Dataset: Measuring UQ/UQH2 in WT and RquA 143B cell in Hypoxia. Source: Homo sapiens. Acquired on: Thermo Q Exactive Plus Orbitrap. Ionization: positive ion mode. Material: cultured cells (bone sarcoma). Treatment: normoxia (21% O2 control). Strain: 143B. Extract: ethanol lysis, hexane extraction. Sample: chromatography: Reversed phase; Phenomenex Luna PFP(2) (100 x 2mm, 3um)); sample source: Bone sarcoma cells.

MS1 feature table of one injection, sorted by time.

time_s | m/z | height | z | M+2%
260 | 764.530 | 7.3e4 | - | -
260 | 646.622 | 6.4e4 | - | -
260 | 804.637 | 1.0e5 | 1 | -
260 | 803.676 | 5.8e4 | - | -
260 | 946.718 | 5.3e4 | - | -
260 | 601.521 | 4.6e4 | - | -
260 | 629.625 | 1.1e5 | - | -
260 | 602.595 | 1.1e5 | - | -
260 | 828.693 | 8.8e4 | 1 | -
260 | 871.703 | 4.3e4 | - | -
260 | 701.426 | 4.9e4 | 1 | -
260 | 791.573 | 4.3e4 | - | -
260 | 724.505 | 1.1e5 | 1 | -
260 | 664.625 | 9.3e4 | - | -
260 | 666.640 | 6.7e4 | 1 | -
260 | 627.417 | 5.8e4 | 1 | -
261 | 777.588 | 1.3e5 | 2 | -
261 | 749.068 | 1.0e5 | 1 | -
261 | 604.456 | 5.0e4 | 1 | -
261 | 665.632 | 4.2e4 | - | -
261 | 605.607 | 7.9e4 | - | -
261 | 807.109 | 7.6e4 | 1 | -
261 | 660.677 | 4.1e4 | - | -
261 | 725.553 | 9.3e4 | 1 | 22
261 | 836.126 | 4.6e4 | - | -
261 | 638.617 | 4.3e4 | - | -
261 | 603.530 | 4.7e4 | - | -
262 | 711.437 | 7.2e4 | 1 | 25
262 | 606.630 | 8.2e4 | - | -
262 | 603.521 | 5.5e4 | - | -
262 | 817.622 | 5.4e4 | - | -
262 | 751.568 | 1.3e5 | 1 | -
263 | 815.588 | 1.4e5 | - | -
263 | 816.606 | 1.1e5 | - | -
263 | 814.624 | 1.1e5 | - | -
263 | 790.578 | 1.5e5 | - | -
263 | 856.571 | 4.6e4 | - | -
263 | 705.576 | 8.8e4 | - | -
263 | 841.612 | 5.0e4 | - | -
263 | 955.737 | 4.2e4 | - | -
263 | 704.564 | 1.5e5 | - | -
263 | 842.647 | 5.6e4 | - | -
263 | 752.548 | 4.6e4 | - | -
264 | 627.419 | 1.1e5 | 1 | 11
264 | 627.629 | 7.3e4 | - | -
264 | 617.635 | 4.5e4 | - | -
264 | 660.665 | 6.0e4 | 1 | -
265 | 647.422 | 1.5e5 | 1 | -
265 | 807.578 | 7.7e4 | - | -
265 | 736.623 | 1.9e5 | - | -
265 | 617.645 | 5.0e4 | - | -
265 | 624.613 | 4.4e4 | - | -
265 | 816.649 | 6.8e4 | - | -
265 | 694.458 | 4.0e4 | - | -
266 | 649.398 | 8.8e4 | 1 | -
266 | 856.731 | 4.2e4 | - | -
266 | 855.744 | 9.3e4 | - | -
266 | 616.629 | 1.1e5 | - | -
266 | 663.452 | 8.9e4 | 1 | -
266 | 883.772 | 6.0e4 | - | -
266 | 684.598 | 6.4e4 | - | -
266 | 681.487 | 4.6e4 | - | -
266 | 623.426 | 4.0e4 | - | -
266 | 739.840 | 4.9e4 | - | -
266 | 660.532 | 1.7e5 | 1 | -
266 | 633.506 | 8.9e4 | - | -
266 | 709.543 | 6.6e4 | - | -
267 | 664.561 | 1.1e5 | - | -
267 | 689.616 | 5.0e4 | - | -
267 | 624.563 | 1.4e5 | - | -
267 | 764.618 | 1.2e5 | - | -
267 | 607.254 | 7.2e4 | - | -
267 | 684.584 | 6.0e4 | - | -
267 | 929.657 | 4.9e4 | - | -
267 | 655.567 | 4.5e4 | - | -
267 | 972.738 | 1.9e5 | - | -
267 | 890.680 | 1.3e5 | 1 | -
267 | 887.669 | 7.2e4 | - | -
267 | 723.555 | 2.0e5 | 1 | -
267 | 846.646 | 1.5e5 | - | -
267 | 778.571 | 1.3e5 | - | -
267 | 687.602 | 7.6e4 | - | -
267 | 888.654 | 1.4e5 | - | -
267 | 606.615 | 8.0e4 | - | -
267 | 651.644 | 7.0e4 | - | -
267 | 947.720 | 6.4e4 | - | -
267 | 656.639 | 5.8e4 | - | -
267 | 659.525 | 8.9e4 | - | -
267 | 615.493 | 6.4e4 | - | -
267 | 854.694 | 5.1e4 | - | -
267 | 995.719 | 1.1e5 | - | -
267 | 615.405 | 6.3e4 | - | -
267 | 628.613 | 1.9e5 | - | -
267 | 847.653 | 1.1e5 | - | -
267 | 644.606 | 4.0e4 | - | -
267 | 678.511 | 9.4e4 | - | -
267 | 921.713 | 7.1e4 | - | -
267 | 875.671 | 6.8e4 | - | -
267 | 982.728 | 5.8e4 | - | -
268 | 840.650 | 1.8e5 | - | -
268 | 994.722 | 1.5e5 | - | -
268 | 702.536 | 1.0e5 | - | -
268 | 894.691 | 1.0e5 | - | -
268 | 725.554 | 8.9e4 | - | -
268 | 872.692 | 6.3e4 | - | -
268 | 970.702 | 4.8e4 | - | -
268 | 828.680 | 1.9e5 | 1 | 52
268 | 841.633 | 9.4e4 | - | -
268 | 831.668 | 7.5e4 | - | -
268 | 973.742 | 1.0e5 | - | -
268 | 920.707 | 9.3e4 | - | -
268 | 702.543 | 8.2e4 | - | -
268 | 685.554 | 5.1e4 | - | -
268 | 869.678 | 1.4e5 | - | -
268 | 687.607 | 7.2e4 | - | -
268 | 882.588 | 4.5e4 | - | -
268 | 730.570 | 2.0e5 | - | -
268 | 892.686 | 1.8e5 | 1 | 70
268 | 891.705 | 1.7e5 | - | -
268 | 867.662 | 1.6e5 | - | -
268 | 868.682 | 1.5e5 | - | -
268 | 887.685 | 1.3e5 | - | -
268 | 873.690 | 1.2e5 | - | -
268 | 895.690 | 1.2e5 | - | -
268 | 877.706 | 1.1e5 | - | -
268 | 827.676 | 1.1e5 | - | -
268 | 878.703 | 1.1e5 | - | -
268 | 946.718 | 1.0e5 | - | -
268 | 876.673 | 8.5e4 | - | -
268 | 857.585 | 8.4e4 | - | -
268 | 918.693 | 7.2e4 | 1 | -
268 | 618.603 | 4.9e4 | - | -
268 | 601.525 | 4.8e4 | - | -
268 | 733.419 | 4.1e4 | - | -
268 | 954.720 | 6.5e4 | - | -
268 | 874.665 | 6.2e4 | - | -
268 | 728.544 | 1.2e5 | - | -
268 | 659.528 | 9.3e4 | - | -
268 | 870.680 | 1.1e5 | - | -
268 | 679.482 | 1.0e5 | - | -
268 | 968.707 | 8.1e4 | - | -
268 | 921.699 | 6.9e4 | - | -
268 | 879.706 | 6.4e4 | - | -
269 | 929.664 | 5.2e4 | - | -
269 | 664.498 | 1.8e5 | - | -
269 | 886.641 | 8.2e4 | - | -
269 | 916.682 | 5.7e4 | - | -
269 | 697.553 | 4.5e4 | - | -
269 | 668.523 | 1.0e5 | - | -
269 | 658.538 | 1.7e5 | - | -
269 | 702.535 | 9.6e4 | - | -
269 | 659.538 | 1.4e5 | - | -
269 | 614.485 | 4.1e4 | - | -
269 | 956.733 | 2.0e5 | 1 | 25
269 | 877.699 | 8.3e4 | - | -
269 | 885.652 | 6.6e4 | - | -
270 | 805.596 | 1.5e5 | - | -
270 | 617.513 | 1.3e5 | - | -
270 | 882.598 | 7.3e4 | - | -
270 | 865.657 | 1.5e5 | - | -
270 | 702.546 | 8.2e4 | - | -
270 | 896.694 | 6.6e4 | - | -
270 | 712.529 | 6.5e4 | - | -
270 | 606.627 | 6.2e4 | - | -
270 | 947.728 | 4.5e4 | - | -
270 | 804.594 | 1.6e5 | - | -
270 | 737.560 | 9.8e4 | - | -
270 | 669.656 | 5.9e4 | - | -
270 | 640.631 | 4.0e4 | - | -
270 | 672.590 | 4.0e4 | - | -
270 | 618.508 | 3.9e4 | - | -
270 | 778.558 | 1.8e5 | - | -
270 | 665.498 | 1.3e5 | - | -
270 | 729.528 | 8.4e4 | - | -
270 | 725.561 | 7.0e4 | - | -
270 | 645.622 | 5.9e4 | - | -
270 | 919.692 | 5.9e4 | - | -
270 | 671.551 | 4.9e4 | - | -
270 | 752.556 | 1.9e5 | - | -
270 | 750.631 | 1.8e5 | - | -
270 | 891.693 | 1.1e5 | - | -
270 | 679.512 | 4.1e4 | - | -
270 | 680.480 | 1.6e5 | - | -
270 | 872.672 | 5.6e4 | - | -
270 | 603.536 | 1.3e5 | - | -
270 | 872.687 | 7.5e4 | - | -
270 | 653.546 | 5.4e4 | - | -
270 | 675.544 | 5.0e4 | - | -
270 | 758.463 | 4.0e4 | - | -
270 | 840.635 | 1.8e5 | - | -
270 | 649.536 | 1.7e5 | - | -
270 | 664.624 | 1.5e5 | 1 | -
270 | 652.453 | 1.5e5 | 1 | -
270 | 640.497 | 6.6e4 | - | -
270 | 738.534 | 1.9e5 | - | -
270 | 668.653 | 1.6e5 | - | -
270 | 804.559 | 1.5e5 | - | -
270 | 681.486 | 1.4e5 | 1 | -
270 | 841.619 | 7.4e4 | - | -
270 | 831.572 | 6.7e4 | - | -
270 | 709.528 | 6.6e4 | - | -
270 | 884.607 | 6.2e4 | - | -
270 | 634.534 | 6.1e4 | - | -
270 | 636.631 | 5.0e4 | - | -
271 | 865.653 | 1.4e5 | - | -
271 | 830.548 | 1.4e5 | - | -
271 | 893.681 | 1.0e5 | - | -
271 | 669.546 | 8.4e4 | - | -
271 | 705.583 | 2.0e5 | - | -
271 | 700.556 | 1.5e5 | - | -
271 | 618.620 | 1.2e5 | 1 | -
271 | 760.304 | 7.4e4 | - | -
271 | 729.540 | 6.9e4 | - | -
271 | 944.706 | 6.7e4 | - | -
271 | 640.642 | 6.7e4 | - | -
271 | 718.313 | 6.6e4 | - | -
271 | 697.573 | 4.8e4 | - | -
271 | 679.542 | 4.3e4 | - | -
271 | 760.469 | 1.1e5 | - | -
271 | 621.529 | 7.3e4 | - | -
271 | 649.447 | 7.0e4 | 1 | -
271 | 725.554 | 6.1e4 | - | -
271 | 726.555 | 5.8e4 | - | -
271 | 919.702 | 4.4e4 | - | -
271 | 662.535 | 4.4e4 | - | -
271 | 646.619 | 1.6e5 | 1 | -
271 | 728.519 | 1.5e5 | - | -
271 | 870.688 | 1.0e5 | - | -
271 | 613.449 | 8.7e4 | 1 | -
271 | 644.507 | 6.6e4 | 1 | -
271 | 876.675 | 6.3e4 | - | -
271 | 883.602 | 5.2e4 | - | -
271 | 667.535 | 4.0e4 | - | -
271 | 690.640 | 1.9e5 | 1 | -
271 | 731.565 | 9.6e4 | - | -
271 | 639.499 | 1.8e5 | - | -
271 | 619.527 | 1.2e5 | - | -
271 | 666.514 | 9.9e4 | - | -
271 | 858.594 | 6.6e4 | - | -
271 | 667.526 | 4.7e4 | - | -
271 | 944.717 | 4.5e4 | - | -
271 | 619.517 | 1.3e5 | - | -
271 | 701.568 | 7.9e4 | - | -
271 | 673.506 | 7.7e4 | 1 | -
271 | 859.680 | 5.1e4 | - | -
271 | 655.476 | 5.0e4 | - | -
271 | 916.694 | 4.9e4 | - | -
271 | 711.566 | 6.6e4 | - | -
271 | 875.671 | 4.0e4 | - | -
272 | 614.546 | 1.1e5 | - | -
272 | 625.440 | 6.0e4 | 1 | -
272 | 920.691 | 4.4e4 | 1 | -
272 | 641.562 | 5.8e4 | - | -
272 | 604.523 | 5.5e4 | - | -
272 | 611.604 | 1.0e5 | - | -
272 | 933.516 | 4.3e4 | - | -
272 | 890.692 | 7.5e4 | - | -
272 | 634.540 | 4.5e4 | - | -
272 | 602.596 | 7.7e4 | - | -
272 | 603.524 | 4.7e4 | - | -
272 | 660.666 | 4.3e4 | - | -
272 | 609.591 | 5.8e4 | - | -
272 | 678.469 | 5.1e4 | - | -
272 | 737.579 | 4.9e4 | - | -
272 | 617.634 | 4.1e4 | - | -
273 | 680.469 | 4.5e4 | - | -
273 | 618.583 | 1.7e5 | - | -
273 | 679.442 | 7.1e4 | - | -
273 | 601.595 | 4.8e4 | - | -
273 | 600.572 | 1.3e5 | - | -
273 | 619.598 | 6.0e4 | - | -
273 | 620.603 | 5.0e4 | - | -
273 | 645.604 | 1.2e5 | - | -
273 | 664.454 | 9.8e4 | - | -
273 | 752.551 | 6.3e4 | - | -
273 | 616.644 | 1.2e5 | - | -
273 | 627.608 | 9.8e4 | - | -
273 | 640.553 | 8.0e4 | - | -
273 | 665.497 | 4.4e4 | - | -
274 | 666.573 | 1.9e5 | 1 | -
274 | 669.442 | 1.0e5 | 1 | 10
274 | 608.581 | 4.9e4 | - | -
274 | 814.608 | 1.1e5 | - | -
274 | 662.592 | 5.7e4 | - | -
274 | 652.608 | 4.1e4 | - | -
274 | 821.640 | 1.7e5 | - | -
274 | 865.673 | 5.3e4 | - | -
274 | 826.686 | 5.3e4 | 1 | -
274 | 605.545 | 5.0e4 | - | -
274 | 731.560 | 4.2e4 | - | -
274 | 704.556 | 8.1e4 | - | -
274 | 750.630 | 5.0e4 | - | -
275 | 832.585 | 1.8e5 | 1 | -
275 | 627.538 | 5.1e4 | - | -
275 | 610.531 | 3.9e4 | - | -
275 | 764.514 | 1.3e5 | - | -
275 | 659.657 | 4.7e4 | - | -
275 | 670.617 | 4.5e4 | - | -
275 | 853.673 | 4.5e4 | - | -
275 | 615.497 | 1.1e5 | 1 | -
275 | 622.504 | 6.9e4 | 1 | -
275 | 865.659 | 4.5e4 | - | -
275 | 891.707 | 4.4e4 | - | -
275 | 842.645 | 6.3e4 | - | -
275 | 636.555 | 4.9e4 | 1 | -
275 | 636.545 | 3.9e4 | - | -
275 | 658.653 | 9.9e4 | - | -
275 | 686.578 | 6.1e4 | - | -
275 | 641.508 | 5.9e4 | 1 | -
275 | 624.613 | 5.1e4 | - | -
276 | 651.649 | 7.1e4 | - | -
276 | 605.612 | 5.4e4 | - | -
276 | 651.554 | 1.3e5 | - | -
276 | 842.670 | 5.8e4 | - | -
276 | 606.618 | 5.1e4 | - | -
276 | 608.573 | 4.6e4 | - | -
276 | 764.538 | 1.2e5 | - | -
276 | 925.272 | 1.1e5 | 1 | 51
276 | 679.444 | 1.0e5 | - | -
276 | 611.598 | 7.7e4 | - | -
276 | 843.660 | 4.6e4 | - | -
276 | 652.546 | 4.5e4 | 1 | -
277 | 924.271 | 1.1e5 | - | -
277 | 602.582 | 8.3e4 | - | -
277 | 601.561 | 6.0e4 | - | -
277 | 689.507 | 5.7e4 | - | -
277 | 696.473 | 4.8e4 | 1 | -
277 | 618.555 | 8.1e4 | - | -
277 | 625.477 | 6.6e4 | 1 | -
277 | 644.580 | 6.2e4 | - | -
277 | 976.767 | 4.8e4 | - | -
278 | 752.536 | 1.5e5 | 1 | -
278 | 837.596 | 9.7e4 | - | -
278 | 676.604 | 5.4e4 | - | -
278 | 724.508 | 1.1e5 | 1 | -
278 | 600.610 | 1.2e5 | - | -
278 | 861.632 | 1.0e5 | - | -
278 | 642.658 | 7.7e4 | - | -
278 | 608.563 | 5.6e4 | - | -
278 | 606.609 | 5.5e4 | - | -
278 | 617.639 | 4.9e4 | - | -
278 | 624.605 | 4.4e4 | - | -
278 | 790.612 | 1.8e5 | - | -
278 | 776.626 | 1.2e5 | - | -
278 | 816.647 | 9.8e4 | - | -
278 | 663.089 | 8.7e4 | - | -
278 | 664.157 | 8.3e4 | - | -
278 | 605.618 | 8.2e4 | - | -
278 | 660.671 | 7.4e4 | - | -
278 | 817.640 | 6.1e4 | - | -
278 | 601.611 | 5.8e4 | - | -
278 | 839.717 | 5.7e4 | - | -
278 | 618.623 | 5.0e4 | - | -
278 | 808.414 | 4.7e4 | - | -
278 | 804.580 | 4.7e4 | - | -
278 | 725.513 | 4.4e4 | - | -
278 | 847.679 | 4.3e4 | - | -
278 | 877.682 | 4.2e4 | - | -
278 | 680.239 | 8.1e4 | - | -
278 | 893.692 | 7.8e4 | - | -
278 | 665.229 | 5.2e4 | - | -
279 | 799.641 | 8.2e4 | - | -
279 | 842.661 | 6.7e4 | 1 | -
279 | 754.556 | 1.3e5 | - | -
279 | 723.517 | 1.1e5 | - | -
279 | 861.619 | 9.5e4 | - | -
279 | 892.692 | 9.0e4 | - | -
279 | 664.021 | 6.6e4 | - | -
279 | 648.429 | 5.9e4 | - | -
279 | 712.928 | 4.6e4 | - | -
279 | 664.089 | 5.3e4 | - | -
279 | 686.314 | 4.0e4 | - | -
279 | 664.271 | 1.6e5 | - | -
279 | 838.598 | 5.6e4 | - | -
279 | 663.957 | 5.4e4 | - | -
279 | 617.636 | 4.8e4 | - | -
279 | 890.687 | 4.0e4 | - | -
279 | 790.605 | 2.0e5 | - | -
279 | 663.153 | 1.7e5 | - | -
279 | 804.584 | 4.4e4 | 1 | -
279 | 663.757 | 1.6e5 | 1 | -
279 | 732.936 | 1.4e5 | 2 | -
279 | 807.406 | 7.2e4 | - | -
279 | 663.087 | 6.2e4 | - | -
279 | 788.900 | 4.9e4 | - | -
279 | 662.955 | 4.6e4 | - | -
279 | 806.405 | 8.3e4 | - | -
279 | 678.501 | 4.2e4 | - | -
279 | 821.615 | 1.6e5 | - | -
279 | 629.629 | 1.0e5 | - | -
279 | 757.559 | 5.4e4 | - | -
280 | 605.611 | 1.0e5 | - | -
280 | 791.578 | 7.6e4 | - | -
280 | 660.666 | 7.4e4 | - | -
280 | 837.569 | 1.4e5 | - | -
280 | 863.669 | 7.0e4 | - | -
280 | 828.685 | 4.2e4 | - | -
280 | 848.668 | 7.0e4 | - | -
281 | 608.570 | 5.3e4 | - | -
281 | 760.206 | 3.9e4 | - | -
